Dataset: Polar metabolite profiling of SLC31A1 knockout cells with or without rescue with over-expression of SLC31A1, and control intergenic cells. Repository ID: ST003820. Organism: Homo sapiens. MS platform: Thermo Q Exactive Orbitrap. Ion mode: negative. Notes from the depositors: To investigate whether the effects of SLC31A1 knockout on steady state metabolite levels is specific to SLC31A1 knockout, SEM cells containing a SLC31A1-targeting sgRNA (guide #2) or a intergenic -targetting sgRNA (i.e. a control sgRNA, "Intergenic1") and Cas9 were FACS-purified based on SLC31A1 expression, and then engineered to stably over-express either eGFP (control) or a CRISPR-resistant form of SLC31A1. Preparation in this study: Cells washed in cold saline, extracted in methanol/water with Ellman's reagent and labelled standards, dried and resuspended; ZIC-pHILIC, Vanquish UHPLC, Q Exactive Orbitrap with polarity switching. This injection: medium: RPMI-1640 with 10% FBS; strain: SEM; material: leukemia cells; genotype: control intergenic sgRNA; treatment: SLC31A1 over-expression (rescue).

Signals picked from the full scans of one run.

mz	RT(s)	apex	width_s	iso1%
197.987	8	4.1e7	4	7
109.942	8	1.0e7	4	-
135.945	9	2.4e8	6	3
248.973	9	1.2e8	3	2
394.965	9	3.1e7	3	-
125.929	9	2.6e7	4	-
114.936	9	2.6e7	4	-
153.997	9	1.8e7	6	-
141.934	9	1.2e7	6	-
116.934	9	1.1e7	6	-
80.965	9	9.5e6	9	-
138.019	9	6.4e6	9	6
337.906	11	8.7e6	6	-
170.997	15	9.1e6	6	-
154.087	17	2.0e7	7	-
154.087	22	2.3e7	13	-
87.045	22	6.7e6	16	-
85.029	24	1.2e7	61	5
166.054	30	5.8e7	44	6
87.045	30	6.1e6	6	-
170.997	35	1.2e7	20	-
154.087	37	2.3e7	23	-
169.098	37	2.2e7	116	9
170.997	41	1.1e7	7	-
87.045	59	5.9e6	34	-
154.087	60	2.1e7	8	-
166.054	63	5.6e7	39	-
170.997	71	1.1e7	27	-
111.020	71	5.5e6	24	-
94.981	87	1.4e7	95	-
85.029	90	1.0e7	40	-
475.256	92	7.3e6	83	30
111.020	94	5.6e6	6	-
87.045	97	5.7e6	35	-
265.148	98	1.1e7	13	-
461.160	100	7.2e6	12	21
237.124	102	2.8e8	97	13
328.155	102	8.6e6	15	22
260.129	102	7.8e6	96	18
885.549	102	6.1e6	14	54
